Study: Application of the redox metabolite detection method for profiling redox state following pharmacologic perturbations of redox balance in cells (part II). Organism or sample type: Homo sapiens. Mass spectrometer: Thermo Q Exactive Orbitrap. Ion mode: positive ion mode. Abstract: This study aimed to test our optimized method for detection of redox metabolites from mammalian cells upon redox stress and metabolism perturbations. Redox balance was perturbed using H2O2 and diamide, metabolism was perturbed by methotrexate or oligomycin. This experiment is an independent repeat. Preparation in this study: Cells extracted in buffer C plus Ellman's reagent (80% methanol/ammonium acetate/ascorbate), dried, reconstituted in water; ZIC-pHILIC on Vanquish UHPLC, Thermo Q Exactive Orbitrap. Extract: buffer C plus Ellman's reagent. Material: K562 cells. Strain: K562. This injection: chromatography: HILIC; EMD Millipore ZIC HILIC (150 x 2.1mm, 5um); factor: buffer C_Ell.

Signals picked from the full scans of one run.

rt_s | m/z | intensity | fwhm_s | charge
680 | 343.053 | 3.3e5 | 13 | -
680 | 362.118 | 2.1e5 | 13 | -
680 | 587.109 | 1.5e5 | 9 | -
680 | 366.069 | 1.3e5 | 17 | -
680 | 543.048 | 1.1e5 | 9 | -
680 | 402.977 | 1.1e5 | 13 | -
680 | 260.052 | 8.8e4 | 13 | -
680 | 159.040 | 8.3e4 | 11 | -
680 | 537.165 | 8.3e4 | 185 | -
680 | 241.081 | 7.6e4 | 9 | -
680 | 538.164 | 7.5e4 | 17 | -
680 | 298.052 | 7.5e4 | 11 | -
680 | 290.268 | 5.1e4 | 15 | -
683 | 484.276 | 9.0e5 | 17 | 1
683 | 378.186 | 1.9e5 | 15 | -
683 | 391.043 | 1.7e5 | 15 | 1
683 | 950.818 | 7.8e4 | 9 | -
683 | 397.095 | 7.5e4 | 11 | -
683 | 86.096 | 7.1e4 | 30 | -
683 | 100.112 | 6.4e4 | 111 | -
683 | 300.201 | 6.2e4 | 41 | -
683 | 172.133 | 6.1e4 | 107 | -
683 | 145.049 | 5.5e4 | 11 | -
683 | 447.346 | 5.5e4 | 13 | -
685 | 140.994 | 5.5e5 | 15 | -
685 | 228.232 | 1.9e5 | 538 | -
685 | 334.035 | 1.3e5 | 15 | -
685 | 204.147 | 1.1e5 | 15 | -
685 | 204.026 | 9.7e4 | 17 | -
685 | 139.123 | 8.9e4 | 183 | -
685 | 469.011 | 8.0e4 | 9 | -
685 | 150.112 | 7.4e4 | 52 | -
685 | 351.068 | 6.7e4 | 17 | -
685 | 154.086 | 6.3e4 | 131 | -
685 | 490.993 | 5.4e4 | 9 | -
685 | 265.008 | 5.3e4 | 9 | -
685 | 450.018 | 5.1e4 | 33 | -
687 | 284.196 | 6.1e5 | 104 | -
687 | 243.073 | 2.4e5 | 24 | -
687 | 230.963 | 2.4e5 | 20 | -
